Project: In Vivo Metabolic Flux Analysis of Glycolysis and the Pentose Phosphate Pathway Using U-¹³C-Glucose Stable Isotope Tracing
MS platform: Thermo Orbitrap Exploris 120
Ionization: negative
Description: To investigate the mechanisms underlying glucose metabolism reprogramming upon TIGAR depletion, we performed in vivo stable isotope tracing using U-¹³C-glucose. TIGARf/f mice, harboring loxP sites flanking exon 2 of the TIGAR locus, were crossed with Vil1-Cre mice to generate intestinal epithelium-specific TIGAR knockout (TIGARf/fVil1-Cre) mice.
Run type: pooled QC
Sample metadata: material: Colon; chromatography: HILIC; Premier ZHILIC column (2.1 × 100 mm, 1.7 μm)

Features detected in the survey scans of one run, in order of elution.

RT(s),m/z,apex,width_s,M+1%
360,523.9902,5.8e5,3,-
360,262.9630,4.6e5,2,-
360,196.0365,3.4e5,20,-
360,197.0398,3.4e5,3,-
360,226.9419,3.1e5,2,-
360,482.9402,2.0e5,4,-
361,562.9058,1.4e6,4,-
361,203.0866,1.3e6,3,-
361,547.9447,7.9e5,4,20
361,525.4637,5.3e5,4,-
361,126.4981,5.2e5,4,-
361,244.9524,5.1e5,2,-
361,408.0115,4.4e5,4,-
361,158.9234,3.9e5,3,-
361,280.4505,3.6e5,2,-
361,158.9257,3.3e5,4,-
361,280.9493,3.2e5,2,-
361,527.9583,3.1e5,5,-
361,481.9421,3.0e5,3,-
361,797.4339,2.9e5,4,52
361,583.9654,2.6e5,4,-
361,234.9758,2.1e5,5,-
361,298.0239,2.0e5,6,-
361,202.0788,1.9e6,3,14
361,263.4753,8.1e5,4,24
361,192.0231,7.7e5,5,-
361,135.0299,5.7e5,9,-
361,605.9134,4.8e5,4,-
361,652.0462,4.6e5,2,-
361,158.9391,3.5e5,5,-
361,271.4641,2.7e5,2,-
361,301.4747,2.3e5,3,-
361,134.0472,2.0e6,4,7
361,87.0087,7.5e5,7,-
361,563.9023,4.3e5,4,-
361,588.9810,4.0e5,4,-
361,147.0299,3.6e5,9,-
361,146.0459,3.1e5,3,-
361,118.9986,2.9e5,9,-
361,410.9140,2.2e5,4,-
361,516.9730,1.2e6,4,41
361,201.0255,4.3e5,5,-
362,112.0517,6.0e5,10,-
362,174.9925,2.5e5,5,-
362,587.9790,1.4e6,4,-
362,392.9034,4.1e5,4,-
362,534.9475,2.5e5,4,-
362,789.4480,2.9e5,4,66
363,1034.9622,4.5e5,4,36
363,535.9533,2.7e5,4,-
363,1042.9462,2.4e5,4,-
363,165.0405,1.2e6,5,-
363,196.8949,8.5e5,5,-
363,120.0316,2.1e5,24,-
363,254.9817,4.0e5,2,-
364,173.0091,7.7e5,3,-
364,168.9893,2.7e5,5,-
364,543.9447,1.2e6,8,-
364,407.0531,3.1e5,2,-
364,209.0303,2.8e5,6,-
364,711.0372,2.4e5,7,-
364,116.9286,1.2e6,1,-
364,766.0182,3.7e5,2,23
364,803.9744,3.0e5,2,25
365,96.9695,8.5e5,1,-
365,788.0012,6.6e5,2,19
365,436.9250,4.4e5,2,21
365,561.0084,3.9e5,2,-
365,134.8947,3.5e5,3,-
365,579.0190,3.5e5,2,-
365,535.0470,3.3e5,3,17
365,318.9892,4.9e5,3,-
365,274.8722,3.5e5,5,-
365,374.9426,2.9e5,5,-
365,178.8842,2.4e5,5,-
365,541.0341,2.2e5,2,-
365,322.9265,2.0e5,2,-
365,196.8949,1.3e6,5,-
365,336.9998,7.7e5,2,9
365,71.0139,7.1e5,2,-
365,398.9554,2.1e5,2,-
365,625.9478,2.0e5,6,-
365,241.0595,1.1e6,4,9
365,445.0155,1.0e6,2,11
365,313.0041,2.7e5,4,-
365,236.9528,2.2e5,9,-
366,116.9285,1.7e6,2,-
366,89.0244,6.4e5,2,-
366,480.0931,3.4e5,3,21
366,400.0490,3.2e5,2,-
366,284.9109,1.4e6,4,-
366,306.0766,5.4e5,10,-
366,272.8832,4.0e5,9,-
366,549.9525,3.1e5,9,-
366,565.9262,2.8e5,8,-
366,402.0806,2.7e5,3,16
366,244.9524,2.4e5,5,-
367,621.0375,1.4e6,3,20
367,128.0353,3.3e5,5,-
367,257.0779,2.0e5,2,-
367,96.9696,1.5e6,5,-
367,87.0087,8.8e5,2,-
367,226.9419,7.2e5,5,-
367,134.8947,5.3e5,9,-
367,146.0459,3.1e5,2,-
367,192.9114,2.3e5,9,-
367,303.0834,2.2e5,2,-
367,304.0787,2.0e5,3,-
367,306.0055,2.0e5,2,-
367,236.9880,4.9e5,9,-
367,85.0295,4.6e5,6,-
367,503.0920,2.0e5,2,15
368,71.0139,7.8e5,2,-
368,129.0194,7.0e5,9,-
368,195.9058,5.6e5,11,-
368,417.0242,3.1e5,2,16
368,154.9751,2.6e5,3,-
368,195.0331,2.1e5,3,-
368,336.0161,8.3e5,2,9
368,254.9004,2.2e5,3,-
368,192.0231,1.4e6,5,-
368,475.0607,4.8e5,2,12
368,132.0303,3.3e5,3,-
368,311.0498,2.0e5,3,-
369,388.9930,1.5e6,2,12
369,87.0087,1.0e6,3,-
369,89.0244,6.6e5,12,-
369,168.0302,6.3e5,2,8
369,155.0462,3.0e5,2,-
369,227.0674,2.9e5,2,-
369,387.0353,2.3e5,2,-
369,254.9912,3.5e5,2,-
369,285.0729,3.8e5,2,14
370,173.0092,1.4e6,6,-
370,112.0517,3.7e5,2,-
370,439.9668,2.3e5,3,-
370,423.9929,4.4e5,3,12
370,247.0572,3.4e5,3,13
370,154.9474,3.2e5,5,-
370,338.0665,1.7e6,2,12
370,191.0140,2.0e5,6,-
370,650.1556,2.0e5,3,22
371,229.0466,9.3e5,3,10
371,318.0943,2.0e5,2,-
371,87.0087,1.0e6,2,-
371,129.0194,8.2e5,4,-
371,386.0334,6.1e5,3,-
371,154.9474,3.8e5,1,-
371,147.0299,3.3e5,14,-
371,172.9579,2.5e5,10,-
372,117.9287,2.7e5,20,-
372,129.0194,9.6e5,1,-
372,71.0139,7.2e5,4,-
372,195.0331,2.1e5,4,-
373,173.0092,1.7e6,4,-
373,261.0728,1.4e6,2,10
373,87.0087,1.3e6,3,-
373,388.0650,1.0e6,3,14
373,96.9696,8.8e5,2,-
373,275.0885,2.8e5,3,14
373,191.0243,2.2e5,14,-
374,184.9857,1.1e6,6,-
374,87.0087,1.3e6,3,6
374,71.0139,5.8e5,12,-
374,193.0239,5.3e5,23,-
374,112.0517,4.0e5,8,-
374,862.0275,2.6e5,3,39
374,764.0501,1.5e6,3,27
374,87.0087,1.3e6,1,6
374,780.0243,6.5e5,3,25
374,82.4525,5.1e5,3,-
374,642.0021,2.2e5,3,-
374,354.0612,4.6e5,2,18
374,840.0424,2.8e5,3,27
374,753.0591,2.4e5,2,67
375,85.0295,7.6e5,23,-
375,130.9986,3.5e5,24,-
375,337.0405,2.6e5,8,-
375,88.0404,2.0e5,72,-
375,116.9286,1.6e6,2,-
375,134.8947,5.2e5,9,-
375,417.0698,2.2e5,4,-
375,129.0194,1.0e6,7,-
375,293.9971,3.0e5,11,-
376,294.9934,1.1e6,11,-
376,96.9601,1.1e6,2,-
376,372.9707,2.2e5,16,-
376,184.9548,4.9e5,8,-
376,381.0482,2.3e5,2,-
376,184.9857,9.6e5,5,-
377,520.9174,1.4e6,5,-
377,284.9109,9.6e5,5,11
377,524.9172,6.0e5,3,14
377,526.9249,4.1e5,5,14
377,542.9000,4.0e5,5,-
377,493.9457,3.4e5,3,-
377,140.9650,3.3e5,7,-
377,166.9750,2.5e5,1,-
377,966.9296,7.1e5,2,24
377,564.8760,3.3e5,2,17
377,274.8722,2.4e5,5,-
377,178.8842,2.4e5,2,-
377,546.8653,2.3e5,2,26
377,384.9842,2.1e5,3,-
377,501.9347,4.4e5,3,-
377,580.9292,3.6e5,4,20
377,265.1479,3.0e5,5,17
377,582.8868,2.7e5,2,31
377,372.9847,2.4e5,4,-
377,610.1130,2.3e5,4,-
378,96.9601,1.8e6,2,-
378,836.9728,7.9e5,2,19
378,374.9426,5.8e5,5,-
378,564.9517,4.8e5,4,24
378,538.9974,2.8e5,2,-
378,323.0287,2.6e5,4,-
378,111.0200,2.2e5,4,-
378,530.9074,2.5e5,2,-
378,450.9719,8.2e5,2,11
378,156.9363,3.9e5,1,-
378,858.9562,3.6e5,3,-
379,96.9601,1.5e6,2,-
379,707.0161,1.5e6,2,18
379,325.5196,6.4e5,4,-
379,390.9604,6.0e5,3,11
379,728.9985,2.9e5,2,21
379,273.0381,2.8e5,2,-
379,629.0293,2.7e5,3,-
379,652.0464,1.6e6,4,19
379,178.8843,1.3e6,1,-
379,374.9863,1.2e6,3,9
379,520.9867,8.5e5,2,10
379,370.9690,4.1e5,2,-
379,176.9265,3.9e5,2,-
379,264.9425,2.2e5,3,-
379,372.9269,9.0e5,2,14
379,197.8950,6.2e5,1,-
379,112.0121,6.0e5,3,-
379,627.0134,4.0e5,2,18
379,640.1400,3.0e5,4,23
379,674.0283,2.3e5,3,27
379,273.0018,1.4e6,2,8
379,96.9696,1.1e6,8,-
379,440.9841,6.5e5,2,11
380,344.8776,7.5e5,3,16
380,194.9005,2.9e5,2,-
380,796.0289,2.0e5,2,-
380,244.9524,6.4e5,4,-
380,442.9998,3.4e5,4,13
380,358.9031,3.1e5,2,-
380,394.9242,2.6e5,2,-
380,148.9646,1.8e6,2,5
380,116.9286,1.8e6,5,-
380,178.8843,1.5e6,2,-
380,156.9364,1.2e6,3,-
380,197.8950,8.0e5,1,15
380,334.9576,6.7e5,2,10
380,248.8898,4.9e5,3,-
380,267.9003,3.6e5,3,24
380,230.1510,3.0e5,5,14
380,180.9000,2.7e5,3,-
380,382.9478,2.5e5,3,-
380,278.9368,2.5e5,2,-
380,246.9417,2.4e5,2,-
380,376.9137,6.8e5,3,-
380,322.9298,2.1e5,4,-
381,173.0092,1.6e6,1,-
381,234.9137,2.1e5,4,-
381,463.9990,9.3e5,3,10
381,129.0194,8.3e5,2,9
381,479.9730,3.8e5,3,14
381,175.0248,5.3e5,2,8
381,168.9894,3.0e5,25,-
381,296.9994,2.8e5,4,-
382,157.0143,4.1e5,2,-
382,191.0151,2.0e5,5,-
382,116.9286,1.9e6,4,-
382,87.0087,1.1e6,5,-
382,184.9857,3.7e5,1,-
382,172.9579,2.2e5,7,-
382,191.0141,2.0e5,11,-
383,78.9589,1.8e6,2,-
383,184.9857,3.0e5,3,-
383,316.9736,3.1e5,4,-
383,89.0244,5.4e5,7,-
383,112.0517,3.8e5,12,-
384,705.0204,4.9e5,4,-
384,689.0464,1.0e6,4,27
384,707.0155,2.7e5,5,-
384,679.0532,3.3e5,3,72
384,74.1187,5.4e5,2,-
384,678.0552,3.7e5,3,56
384,687.0397,2.1e5,4,44
385,116.9286,1.0e6,1,-
385,254.9817,6.6e5,3,8
385,85.0043,5.7e5,2,-
385,1002.0985,3.2e5,3,67
385,686.0416,2.1e5,3,45
385,128.0353,5.9e5,3,-
385,667.5656,5.4e5,5,-
385,668.5634,6.1e5,4,49
385,554.1232,3.8e5,4,24
386,671.0562,8.7e5,6,30
386,116.9286,8.7e5,3,-
386,74.1187,5.8e5,3,-
386,651.0951,3.0e5,8,70
386,658.0810,2.4e5,4,59
386,974.6398,2.0e5,5,97
386,650.0951,3.7e5,6,58
386,74.3404,2.7e5,4,-
386,232.9536,2.2e5,5,-
386,334.0262,1.3e6,5,-
386,974.1389,3.7e5,4,53
386,973.1400,2.4e5,4,-
386,361.9962,1.1e6,5,-
386,158.9391,3.0e5,8,-
386,538.0218,2.9e5,5,22
387,613.1521,9.2e5,5,-
387,129.0194,7.8e5,6,-
387,363.9917,4.6e5,5,-
387,712.0721,2.1e5,4,36
387,173.0092,1.5e6,4,-
387,615.1469,2.0e5,4,-
387,335.0243,2.6e5,4,29
387,128.0353,7.7e5,4,-
387,334.5280,3.7e5,5,-
387,203.0495,2.9e5,2,-
387,143.0462,2.5e5,4,-
388,402.9949,1.4e6,4,12
388,338.0487,9.7e5,4,-
388,306.0666,9.2e5,4,27
388,112.0121,6.1e5,2,-
388,89.0244,4.6e5,2,-
388,254.0783,4.2e5,4,-
388,296.0635,3.5e5,3,37
388,306.0765,1.4e6,7,-
388,175.0182,2.8e5,2,-
388,205.0354,2.1e5,7,-
388,711.0699,4.2e5,5,-
388,73.0295,2.4e5,76,-
389,112.0123,6.2e5,2,-
389,169.0619,2.5e5,3,-
389,203.0496,4.6e5,3,-
389,403.9862,2.2e5,3,-
389,306.0572,2.2e5,6,-
389,286.0504,6.6e5,4,15
389,173.1044,4.8e5,2,-
389,601.0091,3.4e5,4,22
389,112.0121,5.4e5,3,-
390,173.0092,1.6e6,2,-
390,87.0087,9.1e5,2,-
390,147.0299,3.1e5,8,-
390,649.1015,1.1e6,7,18
390,655.1088,4.6e5,4,24
390,671.0836,3.8e5,4,24
391,236.9880,4.2e5,5,7
391,131.0826,4.1e5,2,-
391,639.1397,4.1e5,3,28
391,134.0472,2.4e5,18,-
391,78.9590,3.6e5,3,-
391,112.0517,3.5e5,2,-
392,426.0222,4.0e5,14,11
392,131.0826,5.2e5,7,7
392,134.8947,4.6e5,9,-
392,117.9287,3.3e5,3,-
392,71.0139,4.8e5,23,-
392,166.9837,3.2e5,3,-
392,168.9894,2.6e5,3,-
393,173.1044,1.3e6,4,-
393,96.9696,4.0e5,8,-
393,117.9287,3.8e5,2,-
394,112.0517,3.1e5,2,-
394,141.0170,5.0e5,5,-
394,192.9114,3.1e5,5,-
394,255.1075,3.0e5,10,10
395,192.0231,3.7e5,9,-
395,117.9287,3.7e5,1,-
395,166.9838,3.4e5,3,-
396,115.0037,1.7e6,17,-
396,195.9058,8.8e5,7,-
396,141.0170,6.0e5,3,-
396,117.9287,3.9e5,2,-
397,89.0244,4.2e5,1,-
397,166.9837,3.1e5,2,-
397,117.9287,3.9e5,1,-
398,192.9114,3.2e5,4,-
398,195.9058,9.4e5,9,-
398,141.0169,6.3e5,1,-
399,166.9837,3.4e5,3,-
399,78.9590,3.0e5,7,-
399,89.0244,4.1e5,2,-
399,201.0255,2.2e5,12,7
400,112.9373,1.5e6,1,-
400,141.0170,6.2e5,2,-
401,464.0981,2.3e5,4,17
401,192.9114,3.1e5,4,-
401,114.9331,3.1e5,2,-
402,141.0169,6.2e5,2,-
402,166.9838,3.3e5,2,-
402,201.0255,2.0e5,12,-
